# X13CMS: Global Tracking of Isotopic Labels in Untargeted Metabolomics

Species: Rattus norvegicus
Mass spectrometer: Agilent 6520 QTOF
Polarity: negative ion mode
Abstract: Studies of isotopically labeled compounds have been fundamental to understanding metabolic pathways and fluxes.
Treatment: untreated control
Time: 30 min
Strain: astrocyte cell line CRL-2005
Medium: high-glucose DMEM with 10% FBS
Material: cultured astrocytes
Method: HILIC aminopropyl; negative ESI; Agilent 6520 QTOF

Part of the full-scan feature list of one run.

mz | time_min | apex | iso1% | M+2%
343.147 | 11.46 | 3.2e3 | - | -
358.130 | 11.46 | 2.2e3 | - | -
415.150 | 11.47 | 6.8e3 | - | -
320.159 | 11.47 | 6.0e3 | - | -
389.163 | 11.47 | 3.9e3 | - | -
261.049 | 11.47 | 2.8e3 | - | -
735.254 | 11.47 | 2.7e3 | - | -
445.131 | 11.47 | 2.6e3 | - | -
515.185 | 11.49 | 4.5e3 | - | -
514.161 | 11.51 | 3.2e3 | - | -
302.095 | 11.52 | 2.4e3 | - | -
214.054 | 11.52 | 2.2e3 | - | -
217.040 | 11.54 | 8.0e3 | - | -
269.126 | 11.54 | 6.1e3 | - | -
316.133 | 11.54 | 2.5e3 | - | -
205.086 | 11.55 | 5.5e3 | - | -
713.270 | 11.55 | 5.2e3 | - | -
92.034 | 11.55 | 5.1e3 | - | -
288.086 | 11.55 | 4.9e3 | - | -
302.153 | 11.55 | 4.0e3 | - | -
339.121 | 11.55 | 3.2e3 | - | -
786.291 | 11.55 | 2.6e3 | - | -
136.036 | 11.57 | 8.0e3 | - | -
286.097 | 11.57 | 3.3e3 | - | -
300.086 | 11.57 | 2.3e3 | - | -
560.220 | 11.58 | 8.9e3 | 36 | -
582.202 | 11.58 | 6.9e3 | - | -
407.170 | 11.60 | 1.0e4 | - | -
430.156 | 11.60 | 6.4e3 | - | -
323.117 | 11.60 | 3.6e3 | - | -
416.152 | 11.60 | 2.8e3 | - | -
586.221 | 11.60 | 2.4e3 | - | -
312.139 | 11.62 | 4.8e3 | - | -
378.130 | 11.63 | 3.4e3 | - | -
157.021 | 11.63 | 3.4e3 | - | -
236.090 | 11.65 | 3.6e3 | - | -
279.115 | 11.65 | 2.2e3 | - | -
442.165 | 11.66 | 4.6e3 | - | -
466.221 | 11.66 | 3.7e3 | - | -
844.339 | 11.66 | 3.3e3 | - | -
408.175 | 11.68 | 3.3e3 | - | -
269.123 | 11.69 | 6.6e3 | - | -
213.063 | 11.69 | 2.3e3 | - | -
299.078 | 11.71 | 8.8e3 | - | -
691.288 | 11.71 | 4.4e3 | - | -
714.273 | 11.71 | 2.2e3 | - | -
147.064 | 11.72 | 9.3e3 | - | -
177.034 | 11.74 | 4.3e3 | - | -
217.043 | 11.76 | 6.3e3 | - | -
618.268 | 11.76 | 4.8e3 | - | -
323.121 | 11.77 | 4.0e3 | - | -
363.100 | 11.77 | 2.6e3 | - | -
418.138 | 11.80 | 5.3e3 | 33 | -
274.066 | 11.80 | 3.9e3 | - | -
404.136 | 11.82 | 3.6e3 | - | -
194.988 | 11.85 | 2.3e3 | - | -
216.037 | 11.85 | 2.3e3 | - | -
406.130 | 11.85 | 2.3e3 | - | -
245.097 | 11.85 | 2.2e3 | - | -
509.182 | 11.87 | 7.4e3 | - | -
378.133 | 11.87 | 4.5e3 | - | -
323.126 | 11.88 | 4.4e3 | 28 | -
749.337 | 11.88 | 3.1e3 | - | -
157.033 | 11.88 | 3.0e3 | - | -
727.355 | 11.88 | 2.8e3 | - | -
177.030 | 11.90 | 4.2e3 | - | -
202.109 | 11.90 | 3.4e3 | - | -
316.144 | 11.90 | 3.0e3 | - | -
286.100 | 11.91 | 3.8e3 | - | -
246.070 | 11.91 | 2.7e3 | - | -
545.235 | 11.91 | 2.4e3 | - | -
244.039 | 11.93 | 4.0e3 | - | -
157.121 | 11.94 | 2.8e3 | - | -
640.250 | 11.96 | 3.7e3 | - | -
288.081 | 11.97 | 2.4e3 | - | -
771.319 | 11.99 | 2.5e3 | 41 | -
145.054 | 12.02 | 2.4e3 | - | -
510.187 | 12.02 | 2.4e3 | - | -
316.149 | 12.04 | 2.8e3 | - | -
272.089 | 12.05 | 3.0e3 | - | -
323.123 | 12.08 | 3.1e3 | - | -
218.047 | 12.08 | 2.4e3 | - | -
294.099 | 12.08 | 2.3e3 | - | -
245.095 | 12.13 | 2.6e3 | - | -
235.072 | 12.16 | 9.2e3 | - | -
303.125 | 12.16 | 2.2e3 | - | -
208.071 | 12.18 | 4.4e3 | - | -
662.232 | 12.18 | 2.6e3 | - | -
319.079 | 12.18 | 2.6e3 | - | -
188.033 | 12.18 | 2.2e3 | - | -
321.084 | 12.19 | 2.6e3 | - | -
209.069 | 12.19 | 2.2e3 | - | -
338.143 | 12.21 | 5.2e3 | - | -
87.042 | 12.21 | 2.2e3 | - | -
269.123 | 12.22 | 6.2e3 | - | -
143.105 | 12.22 | 2.3e3 | - | -
305.096 | 12.22 | 2.1e3 | - | -
227.200 | 12.24 | 3.3e3 | - | -
454.147 | 12.26 | 3.1e3 | - | -
168.016 | 12.27 | 2.5e3 | - | -
